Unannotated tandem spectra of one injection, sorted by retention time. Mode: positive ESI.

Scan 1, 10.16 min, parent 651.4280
| m/z | rel. int. |
|---|---|
| 651.4249 | 11 |
| 634.3170 | 42 |
| 633.3075 | 55 |
| 588.2733 | 12 |
| 587.2668 | 37 |
| 579.2930 | 12 |
| 577.2819 | 11 |
| 562.2791 | 17 |
| 561.2809 | 16 |
| 560.2724 | 77 |
| 559.2701 | 100 |
| 549.2834 | 25 |
| 503.2405 | 29 |
| 485.2340 | 15 |
| 476.2577 | 11 |
| 473.2200 | 18 |
| 459.2157 | 14 |
| 226.9493 | 16 |

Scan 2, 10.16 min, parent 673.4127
| m/z | rel. int. |
|---|---|
| 671.5150 | 65 |
| 671.4511 | 33 |
| 656.2921 | 51 |
| 627.2515 | 83 |
| 609.2296 | 50 |
| 601.2659 | 47 |
| 600.2608 | 100 |
| 599.2613 | 45 |
| 584.2884 | 35 |
| 559.2729 | 37 |
| 539.2014 | 51 |
| 536.1929 | 35 |
| 523.0129 | 33 |
| 482.2104 | 34 |
| 313.2740 | 47 |
| 311.1989 | 33 |
| 200.9542 | 38 |
| 158.9633 | 33 |

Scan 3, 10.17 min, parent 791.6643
| m/z | rel. int. |
|---|---|
| 755.7255 | 31 |
| 721.4554 | 31 |
| 648.8407 | 31 |
| 612.4470 | 31 |
| 563.3870 | 30 |
| 536.2879 | 42 |
| 535.2949 | 38 |
| 513.1461 | 30 |
| 497.3079 | 100 |
| 494.5636 | 62 |
| 430.9105 | 49 |
| 388.8619 | 34 |
| 362.9252 | 44 |
| 316.1658 | 31 |
| 304.2128 | 32 |
| 226.9494 | 53 |
| 158.9651 | 32 |
| 147.1066 | 31 |

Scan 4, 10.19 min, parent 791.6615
| m/z | rel. int. |
|---|---|
| 789.5400 | 28 |
| 721.7198 | 27 |
| 660.7883 | 29 |
| 570.3602 | 28 |
| 536.2903 | 59 |
| 532.3561 | 27 |
| 497.3036 | 100 |
| 496.2871 | 37 |
| 490.2003 | 29 |
| 388.8709 | 26 |
| 371.1601 | 29 |
| 263.1203 | 27 |
| 252.9094 | 26 |
| 233.1424 | 27 |
| 207.1197 | 38 |
| 201.1255 | 26 |
| 177.0766 | 28 |
| 158.9586 | 51 |

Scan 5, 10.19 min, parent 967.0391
| m/z | rel. int. |
|---|---|
| 760.7263 | 3 |
| 690.8048 | 3 |
| 551.2687 | 5 |
| 538.3197 | 3 |
| 513.3182 | 3 |
| 497.3048 | 3 |
| 496.5598 | 6 |
| 496.3020 | 23 |
| 495.5661 | 50 |
| 495.2957 | 52 |
| 494.5619 | 100 |
| 494.4443 | 3 |
| 479.1800 | 3 |
| 287.7158 | 4 |
| 282.0620 | 3 |
| 281.2570 | 3 |
| 268.7875 | 3 |
| 226.9478 | 4 |

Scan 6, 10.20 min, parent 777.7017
| m/z | rel. int. |
|---|---|
| 644.0812 | 68 |
| 640.8826 | 69 |
| 584.3342 | 76 |
| 510.8606 | 74 |
| 495.2930 | 100 |
| 439.1420 | 69 |
| 424.3576 | 74 |
| 385.2020 | 66 |
| 310.1382 | 76 |
| 305.1692 | 66 |
| 286.0303 | 82 |
| 285.2398 | 74 |
| 272.1985 | 92 |
| 226.9484 | 87 |
| 185.0519 | 74 |
| 158.9589 | 94 |
| 107.0864 | 74 |
| 77.1120 | 68 |

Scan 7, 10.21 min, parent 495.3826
| m/z | rel. int. |
|---|---|
| 493.5413 | 14 |
| 487.7556 | 13 |
| 362.9212 | 15 |
| 294.9275 | 16 |
| 270.3084 | 19 |
| 242.2800 | 24 |
| 226.9478 | 100 |
| 158.9574 | 17 |

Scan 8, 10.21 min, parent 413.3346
| m/z | rel. int. |
|---|---|
| 411.4699 | 97 |
| 411.3058 | 28 |
| 410.4691 | 100 |
| 369.8177 | 27 |
| 363.2059 | 29 |
| 354.1938 | 32 |
| 309.1283 | 27 |
| 301.1306 | 62 |
| 279.1435 | 27 |
| 273.1110 | 27 |
| 247.0740 | 24 |
| 246.7613 | 29 |
| 242.0194 | 27 |
| 209.0598 | 24 |
| 175.1030 | 24 |
| 171.0002 | 26 |
| 156.9749 | 33 |
| 142.9969 | 23 |

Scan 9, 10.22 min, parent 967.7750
| m/z | rel. int. |
|---|---|
| 965.6649 | 10 |
| 919.4596 | 8 |
| 551.2834 | 6 |
| 497.3022 | 9 |
| 496.5667 | 19 |
| 496.2957 | 20 |
| 495.5655 | 35 |
| 495.2944 | 37 |
| 494.5598 | 100 |
| 492.5145 | 4 |
| 362.9176 | 6 |
| 346.2120 | 4 |
| 337.1665 | 5 |
| 299.0702 | 7 |
| 259.0766 | 5 |
| 252.9685 | 5 |
| 226.9472 | 12 |
| 196.9772 | 4 |

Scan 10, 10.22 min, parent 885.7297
| m/z | rel. int. |
|---|---|
| 845.2548 | 6 |
| 637.2975 | 5 |
| 496.5641 | 7 |
| 496.2971 | 44 |
| 495.5680 | 43 |
| 495.2971 | 100 |
| 494.5602 | 82 |
| 464.2090 | 5 |
| 457.5561 | 6 |
| 414.2629 | 9 |
| 413.2591 | 36 |
| 411.4622 | 9 |
| 410.4646 | 8 |
| 362.9211 | 8 |
| 335.2711 | 5 |
| 332.2386 | 6 |
| 226.9473 | 9 |
| 123.9355 | 6 |

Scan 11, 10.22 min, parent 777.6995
| m/z | rel. int. |
|---|---|
| 774.4892 | 80 |
| 770.4763 | 60 |
| 742.3791 | 71 |
| 712.2784 | 58 |
| 653.3707 | 68 |
| 644.2832 | 57 |
| 643.2858 | 66 |
| 571.3042 | 74 |
| 363.7873 | 62 |
| 333.9386 | 57 |
| 322.8659 | 57 |
| 313.1693 | 71 |
| 305.2075 | 55 |
| 295.1454 | 60 |
| 226.9453 | 100 |
| 214.1467 | 57 |
| 142.9373 | 59 |
| 134.0863 | 62 |

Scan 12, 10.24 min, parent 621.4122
| m/z | rel. int. |
|---|---|
| 594.2753 | 12 |
| 593.2668 | 25 |
| 592.2648 | 10 |
| 575.2581 | 16 |
| 563.2823 | 10 |
| 562.2831 | 57 |
| 561.2803 | 100 |
| 533.2512 | 15 |
| 505.2172 | 10 |
| 492.2513 | 9 |
| 487.2445 | 12 |
| 473.2321 | 8 |
| 462.2342 | 10 |
| 461.2323 | 19 |
| 460.2216 | 16 |
| 459.2164 | 15 |
| 447.2135 | 11 |
| 340.3466 | 9 |

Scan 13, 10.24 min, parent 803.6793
| m/z | rel. int. |
|---|---|
| 789.5093 | 6 |
| 762.5345 | 4 |
| 761.4688 | 22 |
| 721.4420 | 12 |
| 682.4153 | 5 |
| 681.4123 | 24 |
| 570.3373 | 4 |
| 497.3058 | 15 |
| 495.2946 | 5 |
| 430.9091 | 5 |
| 414.2666 | 19 |
| 413.2621 | 100 |
| 373.1029 | 5 |
| 313.2668 | 4 |
| 301.1352 | 6 |
| 239.2309 | 5 |
| 226.9481 | 8 |
| 201.0459 | 4 |

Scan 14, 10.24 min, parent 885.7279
| m/z | rel. int. |
|---|---|
| 816.5592 | 7 |
| 783.7545 | 7 |
| 769.1243 | 8 |
| 648.8311 | 7 |
| 645.2871 | 7 |
| 529.4287 | 7 |
| 496.3017 | 18 |
| 495.5625 | 54 |
| 495.2958 | 49 |
| 494.5589 | 100 |
| 471.2819 | 8 |
| 443.0994 | 7 |
| 414.2673 | 9 |
| 349.1219 | 8 |
| 252.8675 | 8 |
| 226.9464 | 33 |
| 211.0996 | 9 |
| 199.0388 | 9 |

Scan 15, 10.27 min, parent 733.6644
| m/z | rel. int. |
|---|---|
| 730.9523 | 38 |
| 568.0626 | 43 |
| 549.3952 | 50 |
| 535.2354 | 40 |
| 495.5697 | 39 |
| 494.5612 | 57 |
| 484.0772 | 38 |
| 477.3134 | 35 |
| 462.9258 | 38 |
| 447.9030 | 38 |
| 362.9211 | 37 |
| 308.8956 | 34 |
| 284.8470 | 41 |
| 254.8728 | 38 |
| 226.9480 | 100 |
| 158.9624 | 47 |
| 125.0576 | 40 |
| 100.8886 | 44 |

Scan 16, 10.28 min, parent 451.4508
| m/z | rel. int. |
|---|---|
| 415.2662 | 39 |
| 414.2702 | 44 |
| 413.2651 | 100 |
| 407.1337 | 41 |
| 385.1834 | 38 |
| 383.2654 | 36 |
| 375.2876 | 36 |
| 366.2019 | 36 |
| 363.8784 | 36 |
| 282.0638 | 51 |
| 279.1897 | 45 |
| 268.1109 | 47 |
| 239.1631 | 37 |
| 226.9494 | 35 |
| 172.9936 | 36 |
| 158.9628 | 40 |
| 109.9712 | 44 |
| 90.9755 | 35 |

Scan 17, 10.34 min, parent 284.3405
| m/z | rel. int. |
|---|---|
| 273.0864 | 63 |
| 271.2050 | 68 |
| 268.2989 | 74 |
| 266.2733 | 55 |
| 261.8920 | 58 |
| 244.0533 | 61 |
| 239.1221 | 100 |
| 181.1525 | 90 |
| 168.0522 | 56 |
| 136.0905 | 71 |
| 120.0780 | 65 |
| 118.9292 | 65 |
| 92.9122 | 56 |
| 84.9190 | 74 |
| 78.0729 | 58 |

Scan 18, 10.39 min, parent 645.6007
| m/z | rel. int. |
|---|---|
| 643.8851 | 48 |
| 643.4094 | 46 |
| 643.3052 | 100 |
| 633.2828 | 48 |
| 611.9278 | 49 |
| 603.4207 | 49 |
| 479.2156 | 51 |
| 430.2251 | 59 |
| 371.1760 | 46 |
| 333.2789 | 47 |
| 324.3250 | 51 |
| 318.2032 | 47 |
| 307.2223 | 54 |
| 227.9418 | 51 |
| 226.9455 | 77 |
| 164.1046 | 56 |
| 160.0807 | 52 |
| 158.9605 | 92 |

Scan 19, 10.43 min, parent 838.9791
| m/z | rel. int. |
|---|---|
| 836.5540 | 11 |
| 786.7244 | 9 |
| 770.8388 | 16 |
| 703.8667 | 18 |
| 702.8613 | 66 |
| 634.8743 | 28 |
| 626.8423 | 9 |
| 569.7855 | 9 |
| 566.8871 | 38 |
| 510.8654 | 9 |
| 498.8979 | 33 |
| 496.3273 | 9 |
| 447.9087 | 10 |
| 430.9107 | 41 |
| 362.9207 | 20 |
| 227.9536 | 10 |
| 226.9461 | 100 |
| 158.9574 | 17 |

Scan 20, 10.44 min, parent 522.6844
| m/z | rel. int. |
|---|---|
| 520.5880 | 100 |
| 519.8297 | 50 |
| 519.3533 | 43 |
| 456.8424 | 64 |
| 411.2663 | 41 |
| 388.8447 | 45 |
| 359.1912 | 43 |
| 356.9051 | 45 |
| 324.3497 | 48 |
| 320.8714 | 54 |
| 305.1811 | 52 |
| 271.3159 | 43 |
| 270.3105 | 75 |
| 252.8749 | 79 |
| 238.1870 | 40 |
| 221.0352 | 42 |
| 184.8854 | 44 |
| 138.0570 | 45 |

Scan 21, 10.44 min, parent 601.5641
| m/z | rel. int. |
|---|---|
| 599.4988 | 69 |
| 598.4040 | 42 |
| 540.4464 | 46 |
| 444.3042 | 39 |
| 430.9251 | 44 |
| 362.9260 | 37 |
| 357.8947 | 59 |
| 285.1996 | 39 |
| 284.8233 | 40 |
| 231.1895 | 41 |
| 226.9482 | 100 |
| 214.1549 | 53 |
| 213.0743 | 42 |
| 185.1332 | 52 |
| 184.8815 | 36 |
| 158.9642 | 74 |
| 135.1261 | 51 |
| 134.0962 | 55 |

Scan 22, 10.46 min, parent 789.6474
| m/z | rel. int. |
|---|---|
| 787.6156 | 53 |
| 785.5582 | 58 |
| 651.8685 | 78 |
| 570.4485 | 51 |
| 535.2787 | 82 |
| 534.2846 | 61 |
| 533.2795 | 80 |
| 498.3135 | 55 |
| 497.3047 | 67 |
| 449.9162 | 56 |
| 397.3017 | 45 |
| 372.1787 | 46 |
| 320.8620 | 53 |
| 315.1880 | 70 |
| 313.2778 | 57 |
| 242.9234 | 66 |
| 239.2336 | 45 |
| 226.9492 | 100 |

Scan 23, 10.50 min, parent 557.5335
| m/z | rel. int. |
|---|---|
| 555.8823 | 97 |
| 555.5508 | 71 |
| 555.3846 | 86 |
| 540.4488 | 75 |
| 539.3666 | 88 |
| 524.8449 | 75 |
| 519.5961 | 71 |
| 493.1509 | 69 |
| 488.3361 | 100 |
| 413.0703 | 76 |
| 362.9256 | 75 |
| 298.9102 | 80 |
| 294.9259 | 75 |
| 259.0245 | 73 |
| 235.1354 | 78 |
| 227.9637 | 73 |
| 226.9474 | 85 |
| 153.0634 | 100 |

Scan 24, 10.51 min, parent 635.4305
| m/z | rel. int. |
|---|---|
| 633.4232 | 5 |
| 607.2913 | 14 |
| 590.2886 | 4 |
| 564.3046 | 13 |
| 563.2990 | 37 |
| 562.2880 | 35 |
| 561.2855 | 100 |
| 535.2643 | 6 |
| 534.2590 | 4 |
| 533.2528 | 13 |
| 473.2257 | 5 |
| 461.2303 | 8 |
| 460.2213 | 8 |
| 447.2150 | 5 |
| 430.9124 | 18 |
| 362.9265 | 18 |
| 226.9474 | 15 |
| 158.9626 | 6 |

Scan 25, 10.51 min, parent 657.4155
| m/z | rel. int. |
|---|---|
| 654.6943 | 40 |
| 621.3799 | 75 |
| 585.2873 | 62 |
| 540.2505 | 66 |
| 539.2421 | 71 |
| 524.8278 | 37 |
| 519.3777 | 38 |
| 495.5754 | 56 |
| 489.8409 | 42 |
| 483.2337 | 47 |
| 470.1969 | 37 |
| 456.8351 | 55 |
| 429.3019 | 38 |
| 402.2320 | 40 |
| 375.2450 | 42 |
| 320.8617 | 100 |
| 318.8754 | 39 |
| 123.0760 | 50 |

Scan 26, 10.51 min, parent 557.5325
| m/z | rel. int. |
|---|---|
| 555.8300 | 84 |
| 555.4279 | 83 |
| 554.8666 | 100 |
| 526.3364 | 88 |
| 524.8352 | 72 |
| 514.7523 | 79 |
| 474.3059 | 71 |
| 430.9365 | 72 |
| 422.9745 | 69 |
| 420.8936 | 79 |
| 367.2759 | 69 |
| 362.9119 | 72 |
| 352.8868 | 67 |
| 288.9167 | 93 |
| 282.8860 | 74 |
| 226.9530 | 81 |
| 216.9214 | 78 |
| 158.9624 | 69 |

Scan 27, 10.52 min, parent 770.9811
| m/z | rel. int. |
|---|---|
| 767.5389 | 13 |
| 750.9946 | 12 |
| 635.0637 | 10 |
| 634.8568 | 11 |
| 566.8903 | 28 |
| 506.5755 | 11 |
| 498.9024 | 29 |
| 494.1630 | 10 |
| 430.9538 | 22 |
| 430.9121 | 35 |
| 372.1861 | 10 |
| 362.9246 | 24 |
| 298.9693 | 11 |
| 267.7649 | 10 |
| 226.9496 | 100 |
| 158.9875 | 11 |
| 158.9617 | 18 |
| 115.1207 | 10 |

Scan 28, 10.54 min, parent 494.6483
| m/z | rel. int. |
|---|---|
| 489.6699 | 32 |
| 487.3056 | 35 |
| 469.8634 | 29 |
| 453.7806 | 35 |
| 433.3766 | 36 |
| 410.4758 | 33 |
| 311.0121 | 35 |
| 307.2711 | 48 |
| 287.3517 | 33 |
| 270.3131 | 80 |
| 242.2798 | 92 |
| 226.9480 | 100 |
| 208.0090 | 29 |
| 206.0787 | 32 |
| 158.9606 | 48 |
| 146.9131 | 31 |
| 140.0215 | 31 |
| 117.1150 | 35 |

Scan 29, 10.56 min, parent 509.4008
| m/z | rel. int. |
|---|---|
| 492.4891 | 42 |
| 491.4261 | 50 |
| 469.8188 | 42 |
| 467.3371 | 42 |
| 466.5156 | 38 |
| 453.7928 | 38 |
| 451.8133 | 64 |
| 438.3448 | 39 |
| 363.7995 | 40 |
| 347.7848 | 40 |
| 336.7933 | 41 |
| 306.8875 | 100 |
| 296.8068 | 56 |
| 260.8550 | 53 |
| 239.2381 | 41 |
| 226.9512 | 45 |
| 176.9968 | 41 |
| 155.1849 | 39 |

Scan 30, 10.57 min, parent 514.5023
| m/z | rel. int. |
|---|---|
| 511.7823 | 52 |
| 511.3726 | 54 |
| 511.3198 | 41 |
| 481.3163 | 44 |
| 472.8002 | 57 |
| 453.7783 | 53 |
| 451.5188 | 53 |
| 447.3373 | 65 |
| 444.8613 | 57 |
| 431.2563 | 59 |
| 362.9096 | 44 |
| 318.7908 | 57 |
| 303.8987 | 73 |
| 243.9341 | 59 |
| 226.9513 | 100 |
| 212.1885 | 52 |
| 149.0627 | 63 |
| 90.9729 | 54 |

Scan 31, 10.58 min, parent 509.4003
| m/z | rel. int. |
|---|---|
| 507.5551 | 66 |
| 507.4427 | 39 |
| 507.3864 | 32 |
| 506.5578 | 44 |
| 496.2429 | 31 |
| 469.7982 | 31 |
| 468.7117 | 33 |
| 453.7856 | 54 |
| 439.2589 | 35 |
| 439.1505 | 49 |
| 433.2726 | 30 |
| 421.0064 | 34 |
| 306.8932 | 42 |
| 260.8813 | 30 |
| 226.9475 | 100 |
| 211.1697 | 32 |
| 154.1579 | 30 |
| 154.1159 | 31 |

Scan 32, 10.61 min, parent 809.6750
| m/z | rel. int. |
|---|---|
| 807.5380 | 26 |
| 807.5218 | 41 |
| 792.5510 | 31 |
| 791.5218 | 51 |
| 722.4448 | 41 |
| 721.4477 | 100 |
| 640.4025 | 33 |
| 608.8806 | 29 |
| 569.3216 | 30 |
| 497.3026 | 79 |
| 385.1895 | 52 |
| 377.2614 | 27 |
| 373.1119 | 39 |
| 362.9221 | 30 |
| 301.0904 | 40 |
| 241.0671 | 26 |
| 226.9482 | 95 |
| 146.1142 | 29 |

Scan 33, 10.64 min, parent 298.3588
| m/z | rel. int. |
|---|---|
| 296.1398 | 38 |
| 257.9071 | 32 |
| 226.9455 | 37 |
| 184.9684 | 34 |
| 184.8887 | 100 |
| 180.0799 | 53 |

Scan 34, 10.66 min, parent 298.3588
| m/z | rel. int. |
|---|---|
| 296.2990 | 13 |
| 296.2190 | 11 |
| 284.1941 | 16 |
| 279.1989 | 15 |
| 254.2447 | 13 |
| 252.8731 | 42 |
| 251.1661 | 14 |
| 241.8448 | 12 |
| 227.9501 | 19 |
| 226.9466 | 32 |
| 222.9487 | 12 |
| 209.9834 | 14 |
| 198.1041 | 12 |
| 184.8862 | 100 |
| 174.1654 | 15 |
| 158.9628 | 54 |
| 118.8795 | 12 |
| 112.1081 | 13 |

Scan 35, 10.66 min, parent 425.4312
| m/z | rel. int. |
|---|---|
| 402.2399 | 70 |
| 388.3741 | 61 |
| 385.1956 | 65 |
| 360.2115 | 82 |
| 346.1999 | 72 |
| 331.4109 | 72 |
| 328.8831 | 63 |
| 289.0148 | 72 |
| 285.1333 | 63 |
| 247.8336 | 67 |
| 233.0551 | 77 |
| 226.9578 | 77 |
| 225.2100 | 63 |
| 218.9193 | 63 |
| 172.2113 | 63 |
| 154.1165 | 67 |
| 140.9584 | 100 |

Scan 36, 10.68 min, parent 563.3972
| m/z | rel. int. |
|---|---|
| 561.2835 | 39 |
| 560.3890 | 12 |
| 537.3094 | 11 |
| 536.2741 | 21 |
| 535.3052 | 30 |
| 535.2680 | 30 |
| 507.2759 | 22 |
| 462.2375 | 13 |
| 461.2326 | 30 |
| 447.2128 | 28 |
| 436.2557 | 11 |
| 435.2519 | 29 |
| 433.2083 | 11 |
| 430.9110 | 62 |
| 362.9269 | 100 |
| 294.9402 | 26 |
| 226.9484 | 90 |
| 158.9619 | 19 |

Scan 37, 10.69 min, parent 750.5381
| m/z | rel. int. |
|---|---|
| 748.5146 | 18 |
| 747.8544 | 15 |
| 712.3826 | 15 |
| 711.3850 | 41 |
| 710.3837 | 13 |
| 709.3832 | 100 |
| 681.8181 | 10 |
| 653.3198 | 16 |
| 566.9023 | 10 |
| 494.5673 | 10 |
| 371.7599 | 10 |
| 336.9267 | 12 |
| 275.1299 | 10 |
| 270.9662 | 10 |
| 226.9513 | 17 |
| 218.9134 | 10 |
| 158.9610 | 16 |
| 149.1389 | 13 |

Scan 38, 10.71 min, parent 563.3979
| m/z | rel. int. |
|---|---|
| 561.2832 | 36 |
| 536.2791 | 43 |
| 535.2996 | 98 |
| 535.2799 | 82 |
| 517.2578 | 23 |
| 507.2721 | 27 |
| 462.2369 | 40 |
| 461.2311 | 68 |
| 447.2159 | 76 |
| 436.2570 | 21 |
| 435.2527 | 91 |
| 434.2423 | 25 |
| 433.2321 | 23 |
| 433.2010 | 30 |
| 430.9114 | 40 |
| 362.9251 | 100 |
| 226.9498 | 59 |
| 158.9616 | 24 |

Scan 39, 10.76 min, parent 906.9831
| m/z | rel. int. |
|---|---|
| 873.3442 | 8 |
| 799.7794 | 7 |
| 702.8693 | 14 |
| 657.8834 | 8 |
| 634.8757 | 15 |
| 614.7024 | 6 |
| 543.7500 | 6 |
| 534.3278 | 8 |
| 494.5640 | 13 |
| 430.9067 | 16 |
| 311.3030 | 6 |
| 298.2080 | 9 |
| 280.9065 | 7 |
| 228.9417 | 7 |
| 227.9474 | 13 |
| 226.9802 | 8 |
| 226.9495 | 100 |
| 185.0410 | 9 |

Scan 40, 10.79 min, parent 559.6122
| m/z | rel. int. |
|---|---|
| 536.2832 | 34 |
| 535.2720 | 100 |
| 525.8406 | 42 |
| 507.2759 | 55 |
| 464.7292 | 37 |
| 435.5202 | 33 |
| 435.2495 | 67 |
| 433.4500 | 35 |
| 431.9140 | 32 |
| 420.7851 | 34 |
| 376.1032 | 32 |
| 352.7952 | 58 |
| 350.9919 | 38 |
| 272.8979 | 40 |
| 252.8647 | 32 |
| 226.9501 | 60 |
| 158.9580 | 54 |
| 148.9341 | 35 |

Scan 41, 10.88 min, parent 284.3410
| m/z | rel. int. |
|---|---|
| 268.2996 | 67 |
| 266.2755 | 95 |
| 251.8861 | 72 |
| 245.0125 | 70 |
| 160.1064 | 100 |

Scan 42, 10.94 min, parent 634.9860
| m/z | rel. int. |
|---|---|
| 633.4437 | 13 |
| 629.3431 | 10 |
| 563.3067 | 16 |
| 561.2834 | 21 |
| 531.0777 | 11 |
| 519.2780 | 12 |
| 498.8969 | 13 |
| 494.5659 | 10 |
| 430.9103 | 59 |
| 417.1701 | 10 |
| 388.8456 | 11 |
| 363.9254 | 16 |
| 362.9224 | 70 |
| 294.9333 | 19 |
| 259.3072 | 11 |
| 252.8734 | 13 |
| 226.9484 | 100 |
| 158.9613 | 39 |

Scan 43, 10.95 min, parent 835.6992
| m/z | rel. int. |
|---|---|
| 770.8540 | 9 |
| 702.9438 | 9 |
| 702.8544 | 22 |
| 634.8749 | 15 |
| 566.8829 | 32 |
| 494.5648 | 19 |
| 431.9099 | 10 |
| 430.9093 | 19 |
| 373.1126 | 9 |
| 362.9230 | 15 |
| 328.8766 | 8 |
| 247.1208 | 9 |
| 227.9540 | 19 |
| 226.9480 | 100 |
| 220.9187 | 9 |
| 205.9489 | 7 |
| 165.0867 | 9 |
| 158.9609 | 16 |

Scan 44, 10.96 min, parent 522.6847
| m/z | rel. int. |
|---|---|
| 522.6862 | 73 |
| 520.5611 | 82 |
| 519.9777 | 63 |
| 519.3913 | 63 |
| 513.8687 | 70 |
| 446.7814 | 70 |
| 402.2292 | 63 |
| 389.8438 | 99 |
| 320.8618 | 80 |
| 306.8931 | 59 |
| 282.2785 | 66 |
| 270.3176 | 68 |
| 268.2551 | 68 |
| 254.8654 | 62 |
| 252.8679 | 100 |
| 242.2767 | 62 |
| 226.9431 | 82 |
| 184.8861 | 93 |

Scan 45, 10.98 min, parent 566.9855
| m/z | rel. int. |
|---|---|
| 565.4460 | 6 |
| 565.3060 | 10 |
| 564.4693 | 5 |
| 564.4300 | 5 |
| 564.3809 | 5 |
| 564.3010 | 38 |
| 563.2952 | 9 |
| 534.3283 | 7 |
| 498.9004 | 8 |
| 431.9156 | 5 |
| 430.9129 | 44 |
| 363.9281 | 10 |
| 362.9243 | 84 |
| 294.9373 | 16 |
| 287.1364 | 5 |
| 227.9563 | 6 |
| 226.9492 | 100 |
| 158.9624 | 22 |

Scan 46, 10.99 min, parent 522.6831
| m/z | rel. int. |
|---|---|
| 520.5761 | 100 |
| 520.3472 | 53 |
| 512.8287 | 53 |
| 500.2905 | 39 |
| 389.8558 | 45 |
| 388.8568 | 41 |
| 385.1749 | 40 |
| 320.8614 | 60 |
| 298.3063 | 41 |
| 295.1503 | 43 |
| 284.2995 | 39 |
| 271.2799 | 54 |
| 270.9784 | 38 |
| 270.2974 | 63 |
| 252.8756 | 52 |
| 248.0961 | 44 |
| 184.8876 | 97 |
| 182.1098 | 38 |

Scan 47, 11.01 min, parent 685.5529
| m/z | rel. int. |
|---|---|
| 683.4780 | 64 |
| 546.5624 | 59 |
| 419.2689 | 57 |
| 405.3585 | 67 |
| 400.8908 | 63 |
| 387.2208 | 63 |
| 376.2085 | 61 |
| 277.2661 | 64 |
| 270.9524 | 70 |
| 267.9955 | 66 |
| 263.1271 | 61 |
| 228.9677 | 66 |
| 226.9481 | 100 |
| 221.0857 | 63 |
| 220.9437 | 69 |
| 218.9159 | 63 |
| 184.0031 | 71 |
| 154.1186 | 64 |

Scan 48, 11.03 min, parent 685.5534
| m/z | rel. int. |
|---|---|
| 683.5035 | 25 |
| 683.4559 | 43 |
| 682.3412 | 41 |
| 670.0464 | 26 |
| 650.9314 | 25 |
| 646.5463 | 23 |
| 617.4965 | 29 |
| 512.9524 | 21 |
| 456.8493 | 28 |
| 430.9069 | 26 |
| 362.9294 | 42 |
| 360.2331 | 27 |
| 343.1664 | 20 |
| 298.9832 | 21 |
| 257.1219 | 26 |
| 226.9493 | 100 |
| 185.1339 | 23 |
| 134.9994 | 26 |

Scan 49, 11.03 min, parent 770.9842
| m/z | rel. int. |
|---|---|
| 767.9822 | 11 |
| 704.4074 | 10 |
| 702.8683 | 22 |
| 636.4842 | 10 |
| 589.4954 | 11 |
| 566.8914 | 33 |
| 498.9057 | 42 |
| 431.9148 | 12 |
| 431.2632 | 9 |
| 430.9176 | 31 |
| 362.9263 | 22 |
| 358.1936 | 11 |
| 255.0897 | 9 |
| 228.9473 | 11 |
| 226.9503 | 100 |
| 217.1150 | 9 |
| 158.9621 | 22 |
| 104.8923 | 10 |

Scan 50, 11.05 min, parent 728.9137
| m/z | rel. int. |
|---|---|
| 726.6794 | 9 |
| 687.4459 | 12 |
| 686.4394 | 57 |
| 685.4371 | 100 |
| 684.6724 | 8 |
| 660.7945 | 7 |
| 641.3643 | 8 |
| 639.4251 | 7 |
| 527.2869 | 6 |
| 524.8259 | 11 |
| 478.2415 | 7 |
| 388.8514 | 8 |
| 320.8576 | 7 |
| 298.9213 | 8 |
| 255.1787 | 6 |
| 252.8759 | 16 |
| 226.9521 | 8 |
| 158.9599 | 16 |

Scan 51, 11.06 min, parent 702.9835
| m/z | rel. int. |
|---|---|
| 701.3298 | 38 |
| 700.6022 | 8 |
| 700.5409 | 13 |
| 698.9865 | 9 |
| 658.2971 | 8 |
| 634.8731 | 12 |
| 566.8912 | 15 |
| 498.9075 | 21 |
| 495.2600 | 8 |
| 453.2440 | 10 |
| 430.9133 | 100 |
| 426.8143 | 9 |
| 420.7707 | 9 |
| 362.9225 | 66 |
| 259.2867 | 8 |
| 227.9512 | 17 |
| 226.9502 | 94 |
| 158.9613 | 47 |

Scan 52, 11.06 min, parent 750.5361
| m/z | rel. int. |
|---|---|
| 748.8555 | 12 |
| 746.8546 | 10 |
| 717.4987 | 8 |
| 716.9550 | 8 |
| 713.4083 | 9 |
| 712.3876 | 18 |
| 711.3848 | 47 |
| 710.3816 | 65 |
| 709.3805 | 100 |
| 693.3499 | 17 |
| 688.7212 | 10 |
| 490.8101 | 8 |
| 430.9169 | 15 |
| 362.9224 | 10 |
| 227.9452 | 8 |
| 226.9495 | 18 |
| 160.0733 | 8 |
| 158.9579 | 8 |

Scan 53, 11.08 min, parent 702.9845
| m/z | rel. int. |
|---|---|
| 701.3132 | 11 |
| 638.4750 | 9 |
| 636.4164 | 16 |
| 567.8953 | 12 |
| 566.8829 | 16 |
| 498.8965 | 27 |
| 433.8558 | 9 |
| 432.0708 | 9 |
| 430.9110 | 53 |
| 426.8326 | 9 |
| 376.2264 | 8 |
| 362.9183 | 24 |
| 294.9370 | 11 |
| 281.8040 | 9 |
| 253.1779 | 9 |
| 226.9484 | 100 |
| 158.9603 | 30 |
| 142.0633 | 11 |

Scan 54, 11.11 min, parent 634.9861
| m/z | rel. int. |
|---|---|
| 633.4689 | 31 |
| 633.4109 | 10 |
| 632.5446 | 9 |
| 632.4677 | 53 |
| 631.4724 | 7 |
| 566.8883 | 9 |
| 542.7531 | 9 |
| 498.8973 | 20 |
| 431.9163 | 15 |
| 430.9138 | 87 |
| 378.2365 | 9 |
| 377.2350 | 12 |
| 376.2256 | 33 |
| 363.9323 | 10 |
| 362.9239 | 100 |
| 294.9352 | 17 |
| 226.9486 | 77 |
| 158.9627 | 24 |

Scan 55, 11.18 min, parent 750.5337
| m/z | rel. int. |
|---|---|
| 748.8699 | 3 |
| 747.8464 | 4 |
| 746.8504 | 6 |
| 713.3796 | 5 |
| 712.3810 | 21 |
| 711.3815 | 59 |
| 710.4914 | 3 |
| 710.3851 | 49 |
| 709.3826 | 100 |
| 695.3412 | 2 |
| 694.3557 | 3 |
| 693.3445 | 4 |
| 631.4222 | 2 |
| 619.3620 | 2 |
| 449.9240 | 2 |
| 362.9272 | 2 |
| 226.9492 | 11 |
| 146.1217 | 2 |

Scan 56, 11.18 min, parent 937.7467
| m/z | rel. int. |
|---|---|
| 906.8248 | 11 |
| 770.8463 | 21 |
| 682.3378 | 11 |
| 681.3370 | 14 |
| 659.3661 | 19 |
| 634.8732 | 12 |
| 597.4086 | 12 |
| 566.8892 | 12 |
| 498.8995 | 14 |
| 466.5268 | 12 |
| 431.9163 | 11 |
| 378.8972 | 11 |
| 362.9309 | 33 |
| 249.1451 | 11 |
| 232.9076 | 12 |
| 226.9493 | 100 |
| 158.9624 | 23 |
| 146.1136 | 11 |

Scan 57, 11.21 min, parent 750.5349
| m/z | rel. int. |
|---|---|
| 747.9402 | 2 |
| 746.9380 | 3 |
| 713.4716 | 5 |
| 712.4680 | 16 |
| 712.3596 | 2 |
| 711.4658 | 42 |
| 710.4697 | 40 |
| 709.4661 | 100 |
| 695.4267 | 2 |
| 693.4240 | 5 |
| 662.3879 | 1 |
| 656.3899 | 1 |
| 569.5889 | 1 |
| 452.4170 | 1 |
| 362.9639 | 1 |
| 249.2124 | 1 |
| 226.9776 | 5 |
| 158.9805 | 2 |

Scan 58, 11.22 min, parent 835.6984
| m/z | rel. int. |
|---|---|
| 833.5458 | 17 |
| 703.9568 | 7 |
| 702.9536 | 17 |
| 681.1714 | 6 |
| 649.4246 | 6 |
| 634.9465 | 12 |
| 567.0207 | 7 |
| 566.9569 | 27 |
| 553.8234 | 6 |
| 498.9638 | 12 |
| 430.9631 | 27 |
| 364.9770 | 7 |
| 362.9689 | 15 |
| 291.2291 | 7 |
| 226.9748 | 100 |
| 185.0637 | 8 |
| 179.0905 | 7 |
| 158.9818 | 21 |

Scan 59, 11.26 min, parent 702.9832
| m/z | rel. int. |
|---|---|
| 700.5168 | 10 |
| 669.9696 | 16 |
| 669.4705 | 27 |
| 637.4170 | 20 |
| 636.4236 | 22 |
| 600.1097 | 9 |
| 566.8827 | 25 |
| 498.9013 | 35 |
| 496.9659 | 9 |
| 438.2240 | 12 |
| 431.9205 | 10 |
| 430.9106 | 86 |
| 426.4226 | 10 |
| 362.9219 | 42 |
| 330.1609 | 11 |
| 289.0952 | 9 |
| 226.9489 | 100 |
| 158.9601 | 60 |

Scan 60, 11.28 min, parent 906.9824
| m/z | rel. int. |
|---|---|
| 838.8338 | 10 |
| 772.4027 | 10 |
| 770.8536 | 41 |
| 702.8593 | 19 |
| 636.4344 | 13 |
| 634.8763 | 30 |
| 567.8868 | 10 |
| 566.8812 | 18 |
| 498.9010 | 13 |
| 494.5425 | 15 |
| 492.4070 | 10 |
| 430.9179 | 21 |
| 362.9270 | 34 |
| 294.9349 | 12 |
| 228.9486 | 10 |
| 227.9575 | 12 |
| 226.9491 | 100 |
| 158.9626 | 10 |

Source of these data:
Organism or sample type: Cyanobacteria
Instrument: maXis
Preparation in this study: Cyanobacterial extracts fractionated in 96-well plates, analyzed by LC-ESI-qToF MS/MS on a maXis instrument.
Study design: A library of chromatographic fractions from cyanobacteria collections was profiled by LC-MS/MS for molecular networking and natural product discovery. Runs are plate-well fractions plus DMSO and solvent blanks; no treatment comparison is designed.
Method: LC-ESI-qToF MS/MS, maXis
Project: Cyanobacteria
Accession: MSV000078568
